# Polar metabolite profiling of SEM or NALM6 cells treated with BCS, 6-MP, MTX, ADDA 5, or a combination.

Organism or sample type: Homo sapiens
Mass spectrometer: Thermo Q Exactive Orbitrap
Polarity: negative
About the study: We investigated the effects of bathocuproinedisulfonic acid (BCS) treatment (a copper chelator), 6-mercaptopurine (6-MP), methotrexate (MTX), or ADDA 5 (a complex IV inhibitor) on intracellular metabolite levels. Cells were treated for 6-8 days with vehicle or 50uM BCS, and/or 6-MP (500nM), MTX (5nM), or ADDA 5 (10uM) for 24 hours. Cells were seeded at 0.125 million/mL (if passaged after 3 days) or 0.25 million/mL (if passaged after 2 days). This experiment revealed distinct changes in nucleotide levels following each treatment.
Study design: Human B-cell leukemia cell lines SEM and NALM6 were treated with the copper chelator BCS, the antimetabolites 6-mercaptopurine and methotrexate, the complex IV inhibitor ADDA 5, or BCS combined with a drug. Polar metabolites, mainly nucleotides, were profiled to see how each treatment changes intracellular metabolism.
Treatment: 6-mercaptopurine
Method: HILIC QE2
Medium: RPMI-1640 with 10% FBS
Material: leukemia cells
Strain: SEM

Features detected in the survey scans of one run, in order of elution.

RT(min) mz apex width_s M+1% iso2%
7.44 245.039 6.5e5 11 14 -
7.44 228.997 2.0e6 12 13 -
7.44 242.029 2.0e6 11 15 11
7.44 303.036 7.2e5 50 - -
7.44 367.007 4.9e5 17 - -
7.44 245.078 2.4e5 16 - -
7.44 171.140 1.9e5 53 - -
7.44 183.000 1.6e5 29 - -
7.46 343.029 2.1e5 11 - -
7.46 266.060 1.6e5 15 - -
7.47 278.013 2.1e6 12 12 5
7.47 322.003 1.5e6 13 15 5
7.47 405.029 6.2e5 9 - -
7.47 219.051 2.9e5 19 - -
7.47 164.990 2.7e5 32 - -
7.47 406.993 2.5e5 12 23 -
7.47 158.047 2.2e5 31 - -
7.47 281.028 2.1e5 8 - -
7.47 514.030 2.1e5 13 27 -
7.47 198.039 1.5e5 7 - -
7.48 277.000 1.9e5 17 - -
7.48 245.999 1.8e5 12 - -
7.49 126.906 6.2e5 10 - -
7.49 152.037 6.0e5 31 - -
7.49 332.063 2.7e5 4 - -
7.49 191.013 2.5e5 7 - -
7.49 784.154 2.4e5 9 - -
7.49 144.032 2.2e5 45 - -
7.49 151.062 1.9e5 13 - -
7.49 182.047 1.7e5 62 - -
7.49 425.003 1.3e5 15 - -
7.49 475.071 1.2e5 16 - -
7.51 460.078 5.6e5 18 - -
7.51 487.095 3.2e5 13 18 -
7.51 185.058 2.2e5 25 - -
7.51 155.036 1.8e5 50 - -
7.51 101.061 1.3e5 23 - -
7.53 397.042 1.4e6 13 21 4
7.54 461.075 1.9e6 25 23 -
7.54 304.036 1.6e6 18 - -
7.54 389.073 4.0e5 21 15 -
7.54 189.092 2.8e5 13 - -
7.54 114.021 2.1e5 31 - -
7.54 123.010 1.9e5 31 - -
7.54 229.047 1.3e5 18 - -
7.56 105.016 4.3e5 7 - -
7.56 104.992 2.5e5 13 - -
7.56 469.084 1.5e5 18 - -
7.59 106.024 1.9e6 12 - -
7.59 293.052 1.3e6 48 13 -
7.59 172.034 6.6e5 29 - -
7.59 215.020 5.3e5 28 - -
7.59 263.066 4.8e5 25 18 -
7.59 121.031 4.5e5 100 - -
7.59 105.024 3.9e5 13 - -
7.59 186.088 3.6e5 15 - -
7.59 453.089 3.0e5 19 27 -
7.59 105.023 2.9e5 13 - -
7.59 131.017 2.0e5 18 - -
7.59 284.268 2.0e5 25 - -
7.59 154.024 1.4e5 28 - -
7.61 253.002 3.0e5 9 - -
7.61 123.016 6.3e5 53 - -
7.61 107.024 5.7e5 12 - -
7.61 248.078 3.5e5 72 - -
7.61 301.068 2.6e5 19 - -
7.61 189.022 2.6e5 15 - -
7.61 74.025 2.2e5 43 - -
7.61 105.025 2.0e5 9 - -
7.61 300.019 1.9e5 15 - -
7.61 287.058 1.8e5 35 - -
7.63 374.078 6.6e5 14 - -
7.63 531.116 4.3e5 16 25 7
7.64 407.064 3.9e5 25 - -
7.64 105.049 2.5e5 9 - -
7.64 214.037 2.4e5 18 - -
7.64 428.077 2.2e5 21 - -
7.64 297.047 2.1e5 10 - -
7.64 563.107 2.1e5 15 - -
7.64 365.036 1.6e5 26 - -
7.64 478.088 1.3e5 22 - -
7.66 790.941 1.9e6 6 - -
7.66 260.993 1.3e6 3 9 -
7.66 276.988 1.3e6 3 - -
7.66 167.006 1.1e6 54 - -
7.66 332.063 5.5e5 3 14 -
7.66 273.976 5.1e5 3 - -
7.66 275.980 5.0e5 3 - -
7.66 303.974 4.2e5 3 - -
7.66 277.037 4.2e5 14 - -
7.66 166.055 3.8e5 59 - -
7.66 187.073 3.4e5 12 - -
7.66 261.981 2.2e5 3 - -
7.66 436.046 2.1e5 19 - -
7.66 394.758 2.0e5 4 - -
7.66 232.051 1.8e5 10 - -
7.66 164.058 1.5e5 9 - -
7.66 406.067 1.4e5 10 - -
7.69 320.043 1.5e6 16 - -
7.69 233.048 7.5e5 14 10 -
7.69 476.086 6.6e5 19 24 -
7.69 322.047 2.8e5 15 - -
7.69 128.000 2.6e5 59 - -
7.69 474.087 2.3e5 20 - -
7.69 261.043 1.9e5 22 - -
7.69 213.079 1.8e5 41 - -
7.69 316.068 1.6e5 18 - -
7.70 479.085 4.7e5 22 17 -
7.70 329.099 1.4e5 31 - -
7.71 323.043 1.0e6 16 - -
7.71 319.047 3.9e5 16 - -
7.71 115.041 1.6e5 13 - -
7.71 322.059 1.5e5 18 - -
7.71 295.067 1.4e5 15 - -
7.73 437.075 1.6e5 17 - -
7.73 304.048 5.6e5 20 - -
7.73 419.065 5.0e5 14 19 -
7.73 151.998 3.2e5 7 - -
7.73 475.089 2.6e5 18 - -
7.73 165.020 2.0e5 31 - -
7.73 199.171 2.0e5 31 - -
7.73 127.042 1.7e5 31 - -
7.73 185.113 1.7e5 25 - -
7.73 199.037 1.7e5 21 - -
7.73 227.202 1.5e5 61 - -
7.73 244.055 1.4e5 31 - -
7.73 344.063 1.3e5 16 - -
7.75 347.043 1.5e5 28 - -
7.76 401.058 3.8e5 33 - -
7.76 575.107 3.2e5 15 36 -
7.76 375.058 1.7e5 16 - -
7.78 549.987 2.2e5 19 - -
7.78 259.046 1.4e6 22 14 -
7.78 243.051 1.4e6 34 - -
7.78 233.031 1.3e6 18 10 -
7.78 113.026 6.9e5 44 - -
7.78 225.041 2.9e5 19 - -
7.78 213.041 1.6e5 19 - -
7.78 418.068 1.6e5 14 - -
7.78 353.993 1.5e5 11 - -
7.78 118.052 1.4e5 15 - -
7.80 407.048 1.7e5 21 - -
7.81 201.041 1.2e6 44 - -
7.81 189.053 6.1e5 35 - -
7.81 291.008 4.3e5 18 16 -
7.81 143.036 2.5e5 41 - -
7.81 425.058 2.1e5 15 - -
7.81 303.052 1.5e5 18 - -
7.83 362.994 8.3e5 3 15 -
7.83 332.063 7.2e5 3 - -
7.83 303.975 2.4e5 4 - -
7.83 273.977 2.4e5 6 - -
7.83 275.980 2.0e5 4 - -
7.83 276.017 1.8e5 4 - -
7.83 131.019 1.3e6 12 - -
7.83 118.016 1.0e6 41 - -
7.83 183.031 4.9e5 44 - -
7.83 192.041 2.8e5 32 - -
7.83 404.045 2.1e5 25 - -
7.83 130.011 1.9e5 13 - -
7.83 294.994 1.7e5 22 - -
7.83 207.031 1.6e5 19 - -
7.83 221.031 1.6e5 13 - -
7.83 157.015 1.6e5 19 - -
7.85 294.083 5.7e5 18 - -
7.86 406.044 1.0e6 34 - -
7.86 505.065 5.7e5 17 - -
7.86 229.036 3.9e5 17 - -
7.86 286.057 3.9e5 17 - -
7.86 405.048 2.9e5 34 - -
7.86 224.003 2.2e5 14 - -
7.86 342.045 1.5e5 27 - -
7.86 129.977 1.3e5 22 - -
7.88 390.049 1.5e6 19 14 -
7.88 305.051 8.5e5 29 - -
7.88 485.127 4.0e5 14 - -
7.88 504.082 3.2e5 16 - -
7.88 424.054 2.9e5 22 - -
7.88 503.084 1.5e5 18 - -
7.88 192.052 1.1e6 21 - -
7.88 159.031 5.5e5 31 - -
7.88 168.014 5.4e5 66 - -
7.88 389.053 3.8e5 19 - -
7.88 404.064 3.3e5 19 - -
7.88 132.032 2.4e5 35 - -
7.88 616.088 2.2e5 20 - -
7.88 130.021 1.8e5 12 - -
7.88 207.035 1.7e5 35 - -
7.88 423.058 1.6e5 16 - -
7.88 494.096 1.6e5 15 38 -
7.88 409.026 1.5e5 16 - -
7.88 168.031 1.3e5 15 - -
7.88 405.085 1.3e5 10 - -
7.90 486.111 2.9e5 15 - -
7.91 162.042 1.3e6 46 - -
7.91 229.977 5.9e5 32 - -
7.91 331.048 4.0e5 23 19 -
7.91 110.026 3.3e5 110 - -
7.91 364.052 3.0e5 21 - -
7.91 325.998 2.5e5 15 - -
7.91 249.043 2.1e5 25 - -
7.91 251.998 2.0e5 16 - -
7.91 228.052 1.6e5 24 - -
7.91 196.008 1.4e5 12 - -
7.91 520.076 1.2e5 16 - -
7.93 276.988 2.1e6 3 - -
7.93 275.013 1.9e6 3 - -
7.93 332.063 1.3e6 3 12 -
7.93 409.043 1.2e6 21 15 -
7.93 362.993 1.2e6 3 - -
7.93 273.976 1.1e6 3 - -
7.93 274.000 1.1e6 3 - -
7.93 275.980 1.1e6 5 - -
7.93 283.264 7.0e5 150 - -
7.93 350.976 6.8e5 3 - -
7.93 408.060 6.1e5 19 13 -
7.93 426.938 6.0e5 3 - -
7.93 228.013 5.2e5 3 - -
7.93 381.079 5.0e5 19 - -
7.93 625.951 4.6e5 4 - -
7.93 416.947 4.1e5 3 - -
7.93 427.054 4.1e5 6 - -
7.93 426.070 3.4e5 3 - -
7.93 245.016 3.2e5 6 - -
7.93 408.047 3.0e5 22 - -
7.93 523.075 3.0e5 16 23 -
7.93 293.176 2.0e5 15 - -
7.93 425.086 1.6e5 6 - -
7.93 421.043 1.6e5 16 - -
7.93 478.102 1.4e5 12 - -
7.93 423.071 1.3e5 13 - -
7.93 262.057 1.0e6 21 - -
7.93 86.025 9.3e5 34 - -
7.93 80.965 8.4e5 62 - -
7.93 382.063 6.3e5 18 - -
7.93 154.016 6.1e5 114 - -
7.93 234.062 6.0e5 21 - -
7.93 272.089 5.7e5 21 - -
7.93 431.077 5.4e5 21 - -
7.93 398.058 4.4e5 29 - -
7.93 151.998 4.3e5 13 - -
7.93 357.094 4.1e5 19 23 -
7.93 405.060 3.7e5 16 - -
7.93 98.025 3.6e5 43 - -
7.93 263.041 3.5e5 21 - -
7.93 183.042 2.8e5 37 - -
7.93 170.011 2.7e5 59 - -
7.93 156.031 2.4e5 25 - -
7.93 204.052 2.4e5 32 - -
7.93 124.024 2.3e5 15 - -
7.93 207.015 2.3e5 13 - -
7.93 189.005 2.1e5 32 - -
7.93 460.092 2.1e5 15 - -
7.93 210.034 1.9e5 13 - -
7.93 200.057 1.9e5 16 - -
7.93 399.089 1.8e5 10 - -
7.93 96.009 1.8e5 47 - -
7.93 314.052 1.7e5 26 - -
7.93 233.067 1.6e5 5 - -
7.93 486.129 1.5e5 4 - -
7.93 522.092 1.5e5 12 - -
7.93 467.086 1.5e5 3 - -
7.93 95.980 1.4e5 37 - -
7.93 380.083 1.4e5 6 - -
7.93 331.078 1.4e5 4 - -
7.93 404.028 1.3e5 10 - -
7.93 306.083 1.3e5 21 - -
7.93 235.046 1.3e5 13 - -
7.93 214.037 1.3e5 7 - -
7.96 403.061 1.6e6 22 - -
7.96 191.040 1.4e6 31 - -
7.96 185.988 2.7e5 41 - -
7.96 350.054 1.8e5 16 - -
7.97 422.004 2.7e5 25 - -
7.97 350.073 2.5e5 22 - -
7.98 377.073 4.3e5 16 - -
7.98 364.069 2.5e5 13 - -
7.98 360.072 2.1e5 10 - -
7.98 227.068 1.5e5 19 - -
7.98 114.021 1.4e5 16 - -
7.98 382.081 1.3e5 12 - -
8.00 328.068 2.6e5 21 - -
8.00 334.058 2.6e5 13 - -
8.00 330.047 6.3e5 21 - -
8.00 100.040 3.6e5 51 - -
8.00 143.036 2.0e5 15 - -
8.00 131.036 1.9e5 24 - -
8.00 190.028 1.5e5 6 - -
8.03 433.080 5.9e5 11 - -
8.03 336.074 4.6e5 9 20 -
8.03 243.062 2.6e5 16 - -
8.03 393.049 2.2e5 11 - -
8.03 116.984 2.0e5 43 - -
8.03 93.035 1.4e5 47 - -
8.03 404.084 1.4e5 19 - -
8.03 205.160 1.3e5 6 - -
8.03 421.080 1.3e5 15 - -
8.05 299.046 1.1e6 19 - -
8.05 377.053 4.5e5 13 - -
8.05 375.038 3.8e5 12 - -
8.05 466.101 1.5e5 13 - -
8.05 362.054 1.7e6 12 11 -
8.05 378.049 1.4e6 12 13 70
8.05 111.021 5.1e5 21 - -
8.05 397.008 3.5e5 12 - -
8.05 379.068 3.3e5 7 - -
8.05 270.008 2.9e5 12 - -
8.05 164.058 2.7e5 12 - -
8.05 232.047 2.6e5 16 - -
8.05 318.064 2.5e5 12 - -
8.05 319.067 2.4e5 19 - -
8.05 523.132 2.3e5 12 25 -
8.05 247.094 2.1e5 10 - -
8.05 333.028 1.9e5 12 - -
8.05 156.014 1.9e5 54 - -
8.05 347.082 1.7e5 15 - -
8.05 263.077 1.7e5 26 - -
8.05 131.013 1.5e5 13 - -
8.05 391.089 1.4e5 22 - -
8.05 123.010 1.4e5 19 - -
8.05 115.041 1.3e5 12 - -
8.07 625.951 3.3e5 3 - -
8.07 321.001 2.1e5 4 - -
8.07 416.947 1.6e5 4 - -
8.07 495.080 1.5e5 12 - -
8.08 362.042 1.9e6 11 - -
8.08 260.993 1.8e6 3 - -
8.08 275.013 1.8e6 3 - -
8.08 380.065 1.2e6 9 - -
8.08 586.993 1.1e6 3 - -
8.08 155.002 1.1e6 7 - -
8.08 110.992 1.0e6 6 - -
8.08 273.976 9.6e5 3 - -
8.08 274.000 7.8e5 3 - -
8.08 332.062 7.6e5 3 - -
8.08 350.976 7.2e5 3 - -
8.08 228.013 7.1e5 4 - -
8.08 122.992 7.0e5 6 - -
8.08 477.069 7.0e5 11 21 -
8.08 275.979 6.7e5 3 - -
8.08 303.974 6.6e5 4 - -
8.08 361.058 4.5e5 11 - -
8.08 276.041 4.5e5 9 - -
8.08 319.079 3.8e5 26 - -
8.08 465.070 2.9e5 12 12 -
8.08 395.175 2.9e5 3 - -
8.08 379.033 2.7e5 10 - -
8.08 245.016 2.4e5 4 - -
8.08 152.060 2.1e5 9 - -
8.08 432.082 2.1e5 15 - -
8.08 476.072 1.9e5 13 - -
8.08 190.095 1.7e5 10 - -
8.08 398.955 1.6e5 6 - -
8.08 378.998 1.6e5 11 - -
8.08 182.996 1.4e5 6 - -
8.10 255.063 5.8e5 12 - -
8.10 327.047 1.6e6 10 13 4
8.10 153.068 1.2e6 12 - -
8.10 346.078 1.1e6 18 - -
8.10 123.058 9.3e5 13 - -
8.10 287.052 7.8e5 17 - -
8.10 376.050 5.1e5 13 - -
8.10 345.028 2.3e5 13 - -
8.10 300.049 1.6e5 18 - -
8.10 449.075 1.6e5 28 - -
8.10 394.081 1.5e5 10 - -
8.10 172.034 1.3e5 9 - -
8.12 320.063 2.1e6 13 17 4
8.12 542.045 1.7e5 10 - -
8.13 229.959 7.1e5 16 - -
8.13 222.063 5.8e5 10 - -
8.13 402.991 5.0e5 11 19 -
8.13 455.040 3.3e5 19 - -
8.13 219.176 2.6e5 59 - -
8.13 189.022 2.5e5 15 - -
8.13 162.970 2.3e5 9 - -
8.13 81.046 2.0e5 44 - -
8.13 124.042 1.6e5 7 - -
8.13 334.883 1.5e5 14 - -
8.15 247.063 2.9e5 12 - -
8.15 91.022 2.5e5 21 - -
8.15 808.122 2.3e5 12 - -
8.15 250.984 1.7e5 15 - -
8.15 127.022 1.6e5 10 - -
8.15 85.009 1.3e5 9 - -
8.18 291.053 1.7e6 14 10 -
8.18 71.014 7.3e5 38 - -
8.18 446.991 5.8e5 13 20 -
8.18 290.057 4.2e5 12 - -
8.18 403.556 3.3e5 13 - -
8.18 415.100 2.4e5 13 - -
8.18 413.084 2.4e5 13 - -
8.18 231.032 2.1e5 9 - -
8.18 164.039 1.8e5 9 - -
8.18 213.079 1.6e5 6 - -
8.18 563.949 1.6e5 22 - -
8.18 401.066 1.4e5 10 - -
8.19 373.070 1.6e6 9 17 -
8.19 369.013 1.6e6 17 15 -
8.19 367.069 5.9e5 10 - -
